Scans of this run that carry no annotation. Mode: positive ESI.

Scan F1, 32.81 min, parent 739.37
strong (>30%): 614.479 615.473
medium (5-30%): 616.551

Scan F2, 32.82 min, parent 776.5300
strong (>30%): 593.416 717.460 758.539
medium (5-30%): 478.506 496.239 500.394 518.236 520.311 594.386 636.590 663.375 716.475 718.493 732.360 743.254 757.501 759.532
weak (<5%): 592.527 626.628 689.143 730.653

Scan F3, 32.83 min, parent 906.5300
strong (>30%): 889.318
medium (5-30%): 299.171 343.096 353.054 397.151 605.580 629.278 679.323 845.417 847.465 890.398
weak (<5%): 309.177 606.829 723.450 846.614

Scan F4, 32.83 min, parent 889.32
strong (>30%): 299.159 308.921 311.082 343.136 353.152 396.995 440.955 679.176 757.185 801.250 845.296
medium (5-30%): 267.310 529.185 537.275 563.010 573.289 591.482 605.469 625.567 635.048 660.713 669.728 695.055 780.611 783.233 829.770 857.353 859.395

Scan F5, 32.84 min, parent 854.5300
strong (>30%): 837.319
medium (5-30%): 291.143 793.338 794.388 836.631 838.285
weak (<5%): 335.167 749.373

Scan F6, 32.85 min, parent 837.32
strong (>30%): 291.167 335.004 353.180 397.194 576.554 711.338 749.332 793.277
medium (5-30%): 235.223 247.153 265.140 289.201 299.157 307.248 309.188 317.342 319.219 343.296 441.151 485.174 513.206 529.208 557.277 573.387 617.068 705.562 731.544 818.226

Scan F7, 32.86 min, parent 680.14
strong (>30%): 184.003 661.332 662.384
medium (5-30%): 548.378 549.368 567.319 619.091 620.324 623.364 624.307 660.272 663.306
weak (<5%): 485.179

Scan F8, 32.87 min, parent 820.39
strong (>30%): 636.450 637.551 759.347 760.525 761.392 801.277 802.581 803.275
medium (5-30%): 500.241 521.312 523.604 542.355 547.419 549.575 560.284 575.164 626.575 635.512 639.032 679.649 680.858 762.434 774.056 775.418 784.892 791.622 803.982 806.146

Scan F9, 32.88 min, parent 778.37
strong (>30%): 595.440 717.325 719.461 758.439
medium (5-30%): 520.271 593.599 594.448 718.331 759.433 760.283

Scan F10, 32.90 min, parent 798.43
strong (>30%): 738.448 739.431 760.816
medium (5-30%): 523.443 542.300 614.531 615.446 737.441 740.449 761.784 762.767 779.351
weak (<5%): 537.399

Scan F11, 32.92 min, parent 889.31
strong (>30%): 309.170 343.151 353.133 397.010 679.422 801.343 845.471
medium (5-30%): 264.935 333.222 355.233 386.891 440.944 485.029 490.952 529.218 563.036 573.185 577.635 603.602 605.619 607.105 713.277 808.665 827.433 828.377 868.842 871.309 876.488

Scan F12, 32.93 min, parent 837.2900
strong (>30%): 291.220 317.265 335.057 379.071 441.088 576.491 749.314 793.297
medium (5-30%): 247.291 265.156 299.154 305.298 309.065 343.262 353.048 397.199 469.193 485.205 513.114 529.340 555.046 573.173 617.166 661.420 711.350 731.198 818.940 820.679

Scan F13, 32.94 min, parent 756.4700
strong (>30%): 359.232 478.316 496.278 500.332 615.446 737.149 738.206
medium (5-30%): 455.258 483.351 488.090 495.513 509.378 548.960 571.456 583.311 614.565 616.263 652.315 695.780 696.415 703.267 713.464 714.308 721.126 722.129 724.462 739.359 744.076

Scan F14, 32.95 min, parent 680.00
strong (>30%): 183.956 661.362 662.410
medium (5-30%): 548.350 619.075 620.374 621.349 623.358 624.365 634.757 660.578 663.493 669.856
weak (<5%): 359.067 381.150 484.828 555.268 567.274 605.346 618.125 622.556 635.536 667.823

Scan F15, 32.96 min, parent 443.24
strong (>30%): 399.133 400.155
medium (5-30%): 339.817 356.850 357.859 413.199 415.262
weak (<5%): 414.199

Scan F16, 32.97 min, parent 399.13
strong (>30%): 355.065 356.052
medium (5-30%): 263.079 356.842 357.800 369.230 371.019
weak (<5%): 372.286

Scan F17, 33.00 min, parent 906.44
strong (>30%): 889.311
medium (5-30%): 299.162 309.087 343.057 605.523 679.384 845.357 847.390 890.379
weak (<5%): 265.118 397.294 441.262 801.345

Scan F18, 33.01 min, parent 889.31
strong (>30%): 299.171 309.038 343.082 353.086 397.121 474.748 529.178 679.189 801.098 845.374 871.404
medium (5-30%): 264.996 267.234 441.176 485.377 551.154 591.333 604.698 605.580 606.693 625.336 669.415 695.254 713.474 757.191 758.525 828.120 829.160

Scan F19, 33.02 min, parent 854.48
strong (>30%): 837.212
medium (5-30%): 291.171 793.272 838.236
weak (<5%): 579.522 660.058 749.356 794.345

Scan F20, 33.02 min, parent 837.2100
strong (>30%): 291.253 309.267 335.117 343.353 353.054 529.378 793.166
medium (5-30%): 235.013 247.197 253.240 279.076 289.289 322.928 397.111 425.090 431.170 441.267 469.074 485.262 513.261 573.199 579.563 580.235 601.503 705.174 711.274 749.552 806.561

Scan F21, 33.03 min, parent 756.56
strong (>30%): 615.574 696.456 737.376 738.342
medium (5-30%): 359.414 478.277 481.568 482.539 483.482 496.369 498.949 500.397 515.587 523.518 559.008 573.624 583.277 601.194 614.899 616.568 617.607 635.713 652.299 713.354 714.076 719.992 732.415 739.420

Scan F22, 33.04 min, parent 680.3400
strong (>30%): 623.371 661.356 662.362 663.341
medium (5-30%): 184.109 264.905 377.419 436.727 443.035 508.886 567.187 568.199 595.124 601.652 605.356 606.375 619.093 620.294 621.403 624.358 642.928 644.055 646.911 656.209 657.480 664.210 670.042 671.314

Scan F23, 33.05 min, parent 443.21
strong (>30%): 399.163 443.213
medium (5-30%): 356.772 400.186 413.176 414.151 415.145

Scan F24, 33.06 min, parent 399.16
strong (>30%): 355.079
medium (5-30%): 328.144 356.082 369.150 371.083 383.108
weak (<5%): 370.295 384.101

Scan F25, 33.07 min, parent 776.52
strong (>30%): 717.328 758.472
medium (5-30%): 496.350 520.244 593.441 594.565 635.888 637.155 695.991 716.651 718.387 744.379 757.367 759.454 767.700
weak (<5%): 478.340 519.288 538.277 591.526 633.455 650.548 653.854 663.428 706.064 729.087 740.923

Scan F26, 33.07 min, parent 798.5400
strong (>30%): 738.390 739.414
medium (5-30%): 524.483 614.770 615.569 740.339 760.799 761.797 762.789 779.368 780.288
weak (<5%): 717.487 737.258

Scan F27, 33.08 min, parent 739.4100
strong (>30%): 614.532 615.461
medium (5-30%): 616.565

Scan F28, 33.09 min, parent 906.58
strong (>30%): 889.325
medium (5-30%): 343.128 353.034 605.524 629.192 679.364 723.527 845.335 847.387 848.454 890.424
weak (<5%): 397.161 441.173

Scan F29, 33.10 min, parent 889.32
strong (>30%): 255.292 265.120 309.197 343.186 353.206 605.484 606.435 679.293 757.329 845.506 876.867
medium (5-30%): 299.251 354.930 397.451 431.227 459.222 485.163 518.128 529.150 537.626 603.678 617.403 669.478 801.506 830.614 834.257 843.312 871.604

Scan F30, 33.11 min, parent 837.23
strong (>30%): 291.252 299.137 335.064 485.259 749.290 793.251
medium (5-30%): 260.932 265.080 279.164 309.056 317.169 343.205 353.160 355.195 396.976 425.056 431.220 441.125 469.285 528.664 529.390 573.190 575.508 576.510 617.320 646.935 661.240 731.286

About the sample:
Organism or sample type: Picocystis sp.
Acquired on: LTQ XL
Preparation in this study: Total lipid extracts of phytoplankton cultures analysed by LC-MS on an LTQ XL in positive ion mode.
Study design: Total lipid extracts of five marine eukaryotic phytoplankton cultures were profiled by intact polar lipid mass spectrometry in positive mode. The design compares lipid profiles across different phytoplankton species, with one Pelagomonas culture grown without iron.
Extract: total lipid extract
Method: LTQ XL, positive mode
Strain: SENEW1
Data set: Eukaryotic marine phytoplankton cultures total lipid extracts positive mode
Repository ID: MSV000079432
